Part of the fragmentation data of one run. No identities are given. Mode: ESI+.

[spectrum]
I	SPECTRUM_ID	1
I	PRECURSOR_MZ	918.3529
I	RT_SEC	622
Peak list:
611.882/1; 611.934/2; 612.887/24; 613.892/100; 614.899/24
615.897/2; 915.416/2; 918.352/89

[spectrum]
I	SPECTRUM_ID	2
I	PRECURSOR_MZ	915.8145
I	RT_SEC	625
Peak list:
59.063/6; 609.869/5; 610.872/59; 611.879/100; 612.885/73
613.890/27; 614.894/3; 879.745/2; 898.791/1; 915.812/88

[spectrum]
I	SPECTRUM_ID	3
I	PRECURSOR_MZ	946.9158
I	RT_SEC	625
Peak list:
88.114/100; 89.117/20; 102.129/11; 575.495/3; 880.753/3

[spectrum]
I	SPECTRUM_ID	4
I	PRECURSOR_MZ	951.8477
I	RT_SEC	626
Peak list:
313.253/9; 339.286/11; 340.289/5; 577.518/23; 578.521/35
603.534/36; 604.538/62; 605.550/6; 606.551/13; 623.504/5
624.502/11; 626.519/10; 627.529/6; 628.540/14; 629.550/22
630.553/44; 631.567/9; 632.567/20; 649.518/12; 650.522/27
651.533/20; 652.536/53; 653.549/13; 654.553/26; 677.550/10
678.552/25; 916.786/7; 934.791/100

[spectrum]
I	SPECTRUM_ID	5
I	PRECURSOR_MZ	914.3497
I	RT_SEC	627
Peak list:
591.534/2; 592.538/4; 608.857/9; 609.867/87; 610.873/100
611.879/75; 612.886/41; 613.890/19; 614.891/3

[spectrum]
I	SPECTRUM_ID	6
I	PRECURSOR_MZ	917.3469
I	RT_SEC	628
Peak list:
611.879/7; 612.885/66; 613.892/43; 614.895/5; 914.411/1
917.345/100

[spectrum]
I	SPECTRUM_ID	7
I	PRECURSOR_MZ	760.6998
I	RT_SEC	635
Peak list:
88.078/4; 88.113/59; 184.073/41; 185.074/2; 358.168/2
441.329/1; 695.559/1; 758.148/6; 760.692/100

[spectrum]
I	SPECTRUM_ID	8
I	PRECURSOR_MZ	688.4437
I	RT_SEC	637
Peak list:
87.048/2; 89.061/3; 133.085/9; 135.114/2; 161.131/3
175.155/3; 177.113/7; 221.135/3; 233.225/2; 243.209/3
265.179/2; 353.222/2; 367.333/4; 369.351/100; 370.355/1
397.230/2; 415.248/8; 483.371/7; 503.307/41; 525.472/2
653.471/3; 653.500/6; 671.394/4; 671.462/3; 671.481/2
671.509/3; 671.585/6; 686.287/2

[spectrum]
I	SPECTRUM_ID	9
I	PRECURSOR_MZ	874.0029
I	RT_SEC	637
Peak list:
184.070/4; 551.507/4; 552.505/8; 573.480/15; 574.492/24
574.525/3; 575.515/66; 576.478/6; 576.512/100; 577.520/14
577.557/7; 578.527/8; 578.547/6; 591.535/14; 599.505/44
600.508/75; 601.504/7; 602.515/14; 603.539/6; 769.879/5
786.600/7; 856.735/29; 856.762/22; 856.785/8

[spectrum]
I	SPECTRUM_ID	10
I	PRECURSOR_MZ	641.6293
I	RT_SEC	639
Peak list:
135.116/1; 147.116/2; 161.133/2; 175.147/2; 233.227/1
243.210/2; 244.215/1; 369.352/59; 370.355/100

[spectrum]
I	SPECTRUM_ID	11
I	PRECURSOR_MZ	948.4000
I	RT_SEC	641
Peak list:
88.113/3; 102.130/3; 603.536/3; 610.862/2; 611.878/13
612.885/11; 613.895/5; 627.530/1; 627.547/1; 641.923/1
642.919/1; 642.945/2; 643.930/24; 644.939/22; 645.924/1
645.952/3; 646.968/1; 659.596/1; 931.782/1; 948.396/100

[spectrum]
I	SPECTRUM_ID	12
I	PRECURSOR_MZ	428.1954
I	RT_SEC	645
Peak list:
88.113/64; 102.129/100; 368.150/3; 393.255/2; 428.201/59

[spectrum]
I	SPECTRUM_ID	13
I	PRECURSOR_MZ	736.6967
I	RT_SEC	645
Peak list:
74.096/1; 88.073/1; 88.112/46; 178.997/7; 179.011/2
184.072/1; 370.369/3; 383.249/7; 431.276/18; 433.265/5
449.299/2; 467.359/2; 683.593/4; 701.569/31; 719.761/4
736.697/100

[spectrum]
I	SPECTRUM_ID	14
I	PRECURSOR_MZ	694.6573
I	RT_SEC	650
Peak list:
135.117/1; 147.118/2; 148.121/1; 149.132/2; 161.131/1
163.145/1; 229.194/2; 233.231/2; 243.209/2; 247.236/1
253.259/2; 257.226/1; 258.227/1; 260.245/2; 273.259/1
275.270/1; 287.275/1; 327.293/1; 369.352/40; 370.355/81
371.359/61; 397.384/39; 407.254/3; 457.391/1; 579.534/100
634.558/1; 677.519/2; 677.610/6

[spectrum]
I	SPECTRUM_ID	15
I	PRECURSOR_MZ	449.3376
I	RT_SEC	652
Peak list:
59.062/100; 84.083/6; 88.114/25; 89.114/4; 102.128/36
103.133/4; 116.139/2; 350.348/11; 366.207/8; 369.301/8

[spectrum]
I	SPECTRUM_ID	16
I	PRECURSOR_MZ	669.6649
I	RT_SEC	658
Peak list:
135.118/2; 147.117/2; 149.133/1; 161.133/3; 162.136/1
175.148/2; 203.181/1; 215.180/1; 233.227/1; 243.212/2
244.215/1; 257.227/1; 259.243/1; 287.274/1; 369.353/71
370.357/100

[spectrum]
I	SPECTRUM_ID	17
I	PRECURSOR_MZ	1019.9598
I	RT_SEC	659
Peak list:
147.116/1; 161.134/1; 243.212/1; 247.244/1; 259.242/1
287.268/1; 369.352/44; 651.608/2; 731.671/1; 737.694/4
937.826/7; 1019.952/100

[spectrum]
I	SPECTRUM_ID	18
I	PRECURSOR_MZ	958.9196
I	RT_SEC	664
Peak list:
263.237/3; 547.474/2; 573.488/3; 575.503/54; 577.517/3
601.520/49; 603.535/19; 629.550/7; 631.566/9; 633.579/2
657.581/18; 659.597/59; 661.613/100; 685.613/52; 687.630/6
713.646/2; 923.846/3; 941.854/22; 955.814/3

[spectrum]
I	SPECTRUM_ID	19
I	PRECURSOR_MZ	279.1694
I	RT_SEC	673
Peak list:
54.990/2; 88.113/17; 98.976/100; 121.030/2; 149.023/49
158.013/2; 158.996/25; 159.033/80; 173.050/2; 201.047/19
205.087/6; 219.024/2; 219.054/18; 219.090/23

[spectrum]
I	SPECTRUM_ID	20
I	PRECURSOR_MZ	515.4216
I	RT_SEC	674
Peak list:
55.020/3; 88.113/19; 89.006/2; 89.117/2; 102.127/11
115.023/3; 125.106/1; 143.016/16; 161.025/2; 263.052/1
272.974/2; 329.213/19; 347.237/3; 348.326/3; 395.029/1
413.243/1; 413.274/1; 414.273/5; 414.293/2; 437.214/1
455.205/1; 455.224/3; 455.259/1; 457.329/2; 479.316/2
498.406/1; 498.478/1; 515.417/100

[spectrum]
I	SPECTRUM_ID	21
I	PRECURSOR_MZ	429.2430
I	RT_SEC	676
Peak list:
71.087/3; 88.113/5; 102.129/4; 137.096/6; 149.095/11
163.112/20; 165.091/100; 175.111/5; 177.091/10; 177.126/3
187.111/4; 189.127/4; 191.107/15; 201.128/4; 205.122/17
219.136/10; 233.151/5; 247.169/4; 275.202/5; 289.216/5
303.230/5; 317.248/4; 373.309/4; 401.340/9; 411.361/8
414.352/3; 429.240/78

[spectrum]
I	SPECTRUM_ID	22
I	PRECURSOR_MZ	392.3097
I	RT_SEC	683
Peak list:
57.072/2; 71.087/4; 113.133/2; 114.137/1; 121.028/2
149.024/100; 150.027/51; 167.034/12; 168.037/6; 261.149/1
262.154/2; 279.160/4; 280.164/7

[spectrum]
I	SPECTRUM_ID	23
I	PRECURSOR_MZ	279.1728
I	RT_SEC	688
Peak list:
54.988/2; 88.113/9; 93.035/1; 98.976/100; 121.029/2
149.023/47; 158.013/3; 158.995/28; 159.032/83; 171.032/1
173.053/2; 177.043/1; 201.046/19; 205.085/5; 219.018/2
219.054/20; 219.090/24

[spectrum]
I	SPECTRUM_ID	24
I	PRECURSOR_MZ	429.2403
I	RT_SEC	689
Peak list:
88.114/5; 102.128/3; 137.091/2; 149.096/6; 163.111/13
165.090/58; 175.113/4; 177.092/5; 179.106/2; 191.107/7
201.124/3; 205.122/10; 219.138/7; 233.155/3; 247.174/2
275.206/2; 289.213/3; 303.230/4; 317.246/4; 331.264/3
345.284/4; 347.008/2; 371.161/3; 373.310/2; 401.342/7
411.357/3; 429.242/100

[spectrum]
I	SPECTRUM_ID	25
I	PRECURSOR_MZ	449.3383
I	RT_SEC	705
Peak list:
59.062/47; 88.113/2; 102.128/4; 328.997/1; 350.342/1
367.162/1; 387.088/1; 414.298/1; 449.342/100

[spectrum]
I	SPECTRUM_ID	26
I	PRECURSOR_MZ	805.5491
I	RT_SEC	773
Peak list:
301.141/1; 413.267/35; 414.269/59; 415.273/34; 622.491/3
745.391/1; 745.490/5; 745.612/1; 746.479/4; 787.593/1
805.554/100

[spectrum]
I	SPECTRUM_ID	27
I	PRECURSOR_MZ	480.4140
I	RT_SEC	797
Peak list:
88.113/100; 89.116/39; 90.120/4; 372.971/1; 414.271/1

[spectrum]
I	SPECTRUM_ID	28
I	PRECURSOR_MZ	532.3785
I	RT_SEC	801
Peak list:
55.021/2; 88.113/1; 89.007/2; 115.022/4; 143.016/26
161.027/3; 277.217/2; 329.215/33; 347.225/2; 403.234/4
515.359/8; 515.413/100; 532.385/36

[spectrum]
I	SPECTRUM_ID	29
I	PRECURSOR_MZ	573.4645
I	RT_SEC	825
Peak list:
59.063/15; 88.114/2; 132.141/1; 355.281/1; 384.323/2
412.351/1; 413.259/2; 414.277/1; 415.277/4; 440.388/1
453.177/1; 513.174/3; 513.201/1; 513.265/2; 538.327/1
538.493/4; 556.419/4; 573.466/100

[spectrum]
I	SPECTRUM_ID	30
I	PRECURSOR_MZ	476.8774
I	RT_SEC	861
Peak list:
62.987/11; 88.113/21; 105.029/4; 128.952/43; 263.015/45
269.023/11; 269.036/34; 345.098/86; 347.995/22; 356.937/78
388.962/20; 398.837/48; 414.923/14; 416.852/56; 416.883/35
416.915/42; 416.968/14; 416.983/49; 417.001/14; 417.047/14
417.145/28; 432.971/100; 433.049/43; 441.320/29; 459.276/59

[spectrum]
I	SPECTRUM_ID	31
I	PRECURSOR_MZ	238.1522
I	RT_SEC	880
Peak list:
84.082/8; 85.041/2; 88.113/100; 98.978/2; 112.050/4
113.035/2; 127.089/2; 137.034/3; 137.070/2; 151.085/1
154.060/5; 154.097/4; 155.081/3; 165.126/1; 178.121/2
179.081/2; 179.154/4; 196.108/8; 196.145/13; 196.177/1
203.092/1; 210.168/1; 221.099/1; 221.153/8; 238.155/42

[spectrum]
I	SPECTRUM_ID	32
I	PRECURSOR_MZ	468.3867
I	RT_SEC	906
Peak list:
88.113/3; 89.061/6; 102.128/1; 133.086/9; 177.112/5
195.122/1; 239.150/2; 283.176/52; 415.324/1; 451.364/17
468.390/100

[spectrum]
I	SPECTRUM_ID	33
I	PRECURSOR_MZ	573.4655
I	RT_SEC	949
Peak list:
59.063/17; 88.114/2; 355.284/1; 356.288/2; 412.351/2
413.272/1; 414.270/1; 415.270/2; 453.184/3; 453.207/1
513.110/1; 513.196/1; 513.233/4; 513.280/1; 538.340/1
538.494/4; 556.415/3; 573.465/100

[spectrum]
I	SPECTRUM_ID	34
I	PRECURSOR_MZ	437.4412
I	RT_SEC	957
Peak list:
88.113/100; 102.129/5; 127.085/1; 149.023/16; 150.027/7
167.033/3; 256.964/13; 279.154/1; 280.160/2; 336.196/3
350.218/5; 350.342/12; 354.195/1; 354.217/1; 377.062/1
377.124/2; 377.198/15; 377.245/6; 391.286/2; 392.289/24
402.334/1; 419.276/2; 420.314/3; 420.344/2

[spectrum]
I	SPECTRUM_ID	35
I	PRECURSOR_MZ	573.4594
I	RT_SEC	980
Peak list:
59.063/100; 88.112/10; 102.131/6; 355.277/4; 356.282/5
412.348/8; 413.273/4; 414.278/8; 415.274/17; 440.380/5
453.164/4; 453.183/25; 513.216/7; 513.240/10; 538.486/17
556.425/12

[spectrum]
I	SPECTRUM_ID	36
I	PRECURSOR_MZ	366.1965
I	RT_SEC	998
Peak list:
88.113/59; 102.130/2; 201.046/11; 203.053/2; 204.053/2
223.104/2; 261.997/1; 263.016/2; 265.170/2; 279.094/100
279.179/3; 283.180/1; 296.916/1; 324.195/1; 331.951/1
348.987/1; 349.240/1; 349.294/3; 366.199/32

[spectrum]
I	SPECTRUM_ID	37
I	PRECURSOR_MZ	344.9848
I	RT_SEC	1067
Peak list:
59.063/2; 88.113/4; 98.985/3; 104.992/22; 138.966/2
165.003/4; 180.980/7; 181.014/49; 196.965/1; 199.026/4
216.032/1; 222.908/3; 225.007/11; 240.915/1; 241.025/1
241.074/11; 252.004/1; 256.968/1; 262.982/93; 263.016/7
284.970/2; 285.064/9; 326.838/2; 328.015/5; 328.082/34
328.152/2; 328.203/3; 344.984/100

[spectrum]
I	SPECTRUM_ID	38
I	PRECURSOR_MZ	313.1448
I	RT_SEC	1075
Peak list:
59.061/1; 65.039/2; 84.084/2; 88.115/6; 91.055/86
100.113/2; 102.128/3; 121.027/2; 127.088/2; 142.084/2
149.023/100; 183.109/1; 205.086/28; 211.074/1; 212.140/2
212.162/1; 226.113/1; 234.899/3; 239.073/6; 250.960/1
252.921/2; 253.020/4; 254.147/1; 271.125/3; 271.166/3
296.165/2; 296.199/2; 313.146/56

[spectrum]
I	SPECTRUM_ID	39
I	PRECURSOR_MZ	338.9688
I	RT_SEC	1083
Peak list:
88.112/3; 98.976/34; 102.128/6; 154.931/3; 156.930/3
158.903/3; 158.996/54; 159.033/16; 174.938/18; 180.978/6
214.955/4; 216.948/3; 216.986/10; 218.927/17; 219.018/26
219.054/19; 219.089/6; 234.997/4; 256.132/4; 256.965/63
257.002/2; 260.951/2; 278.941/4; 278.986/7; 279.050/7
279.074/7; 279.112/3; 338.968/100

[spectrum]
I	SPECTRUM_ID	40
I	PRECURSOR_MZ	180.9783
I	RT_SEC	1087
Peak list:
54.988/8; 58.978/4; 61.067/33; 71.955/5; 91.051/4
94.040/3; 97.035/10; 97.073/3; 98.977/87; 103.111/15
105.032/17; 107.062/2; 111.057/8; 121.075/6; 121.100/2
121.122/48; 122.099/5; 123.088/14; 135.121/2; 136.094/6
139.050/18; 139.087/12; 140.006/23; 152.061/14; 153.069/4
163.077/12; 164.137/7; 180.979/100

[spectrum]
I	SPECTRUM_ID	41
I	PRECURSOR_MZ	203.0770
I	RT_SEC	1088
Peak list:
82.999/100; 83.032/1; 101.009/72; 101.949/2; 102.093/3
102.133/1; 111.004/4; 125.044/2; 142.929/2; 143.018/17
143.055/98; 161.029/1; 161.065/4; 161.095/2; 161.969/2
170.114/1; 173.101/1; 186.112/2; 203.078/9

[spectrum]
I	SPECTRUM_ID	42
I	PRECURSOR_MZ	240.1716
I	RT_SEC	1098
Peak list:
84.081/6; 85.041/41; 88.113/3; 111.029/2; 111.056/2
114.030/2; 121.027/2; 127.054/3; 127.086/100; 149.024/8
152.137/2; 153.102/5; 155.047/2; 155.118/3; 156.075/4
156.112/2; 157.101/2; 177.057/2; 180.979/8; 181.096/4
195.123/5; 198.088/17; 198.121/8; 198.160/2; 212.139/3
223.118/6; 223.154/3; 240.173/17

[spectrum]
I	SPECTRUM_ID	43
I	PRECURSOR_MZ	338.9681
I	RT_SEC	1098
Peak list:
98.977/27; 102.129/6; 154.935/3; 158.997/43; 159.032/13
172.984/3; 174.939/7; 177.005/3; 180.979/9; 196.940/3
198.890/3; 214.953/5; 216.982/3; 218.946/7; 219.017/20
219.052/19; 219.090/7; 234.989/3; 236.937/3; 256.116/3
256.964/62; 257.001/3; 278.979/4; 279.052/6; 279.070/6
279.108/4; 279.157/3; 338.968/100

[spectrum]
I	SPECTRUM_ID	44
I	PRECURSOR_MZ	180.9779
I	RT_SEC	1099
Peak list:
54.986/4; 58.984/1; 61.064/37; 77.036/3; 79.078/6
97.073/5; 98.077/2; 98.977/61; 102.966/34; 103.114/36
103.955/4; 105.037/7; 121.116/4; 121.124/28; 139.050/6
139.084/14; 140.000/41; 152.064/21; 153.067/19; 163.008/7
164.080/7; 164.132/2; 180.979/100

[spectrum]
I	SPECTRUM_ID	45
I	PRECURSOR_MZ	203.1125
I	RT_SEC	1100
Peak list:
60.051/2; 82.998/91; 101.009/63; 101.948/3; 101.970/2
102.091/2; 111.006/3; 119.022/1; 125.045/2; 142.077/1
143.020/12; 143.056/100; 161.067/4; 161.094/4; 162.007/1
168.079/1; 168.113/1; 173.111/1; 186.117/3; 203.111/36

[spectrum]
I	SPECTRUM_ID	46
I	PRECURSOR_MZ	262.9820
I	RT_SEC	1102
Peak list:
82.999/39; 98.975/2; 101.009/54; 101.950/3; 101.971/1
104.992/13; 111.006/2; 119.018/1; 125.046/1; 141.079/1
142.976/2; 143.018/29; 143.055/100; 159.006/1; 161.065/5
162.008/1; 180.978/2; 199.117/2; 202.967/2; 203.036/5
203.077/31; 203.113/80; 203.148/1; 221.098/2; 262.982/30

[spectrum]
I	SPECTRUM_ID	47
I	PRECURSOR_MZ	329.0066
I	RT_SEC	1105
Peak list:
80.976/2; 88.112/6; 98.985/97; 102.127/3; 165.043/5
174.992/39; 176.989/20; 180.978/2; 181.056/3; 183.060/2
211.066/2; 225.055/4; 228.160/3; 242.148/3; 247.006/4
251.001/29; 252.997/37; 268.997/4; 269.186/2; 270.151/7
284.901/2; 284.961/2; 294.209/4; 310.819/3; 311.221/2
312.154/4; 312.209/5; 329.005/100

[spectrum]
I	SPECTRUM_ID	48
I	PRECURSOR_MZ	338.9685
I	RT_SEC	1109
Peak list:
98.976/27; 102.130/3; 127.085/3; 154.933/3; 158.997/34
159.031/13; 174.939/7; 180.979/7; 194.923/2; 198.958/2
214.956/4; 216.957/3; 216.983/4; 218.928/4; 218.951/3
219.017/17; 219.054/15; 219.090/6; 236.933/2; 252.170/3
256.130/3; 256.965/60; 257.000/4; 276.197/2; 278.959/2
279.071/10; 279.116/3; 338.968/100

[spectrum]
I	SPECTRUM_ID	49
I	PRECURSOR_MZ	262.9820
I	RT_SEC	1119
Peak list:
82.999/39; 98.976/2; 99.011/1; 101.009/56; 101.950/4
104.992/17; 111.004/2; 119.020/1; 141.076/2; 142.976/3
143.019/29; 143.055/100; 159.069/1; 161.066/4; 162.007/3
179.057/1; 180.979/2; 201.134/1; 203.037/4; 203.076/33
203.112/79; 203.148/1; 221.105/2; 262.982/41

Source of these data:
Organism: Rattus norvegicus
Method: RP LC-QTOF
Material: plasma
Study: Metabolomics Workbench ST000759 - GNPS - Age and exercise effect on metabolomics in rats
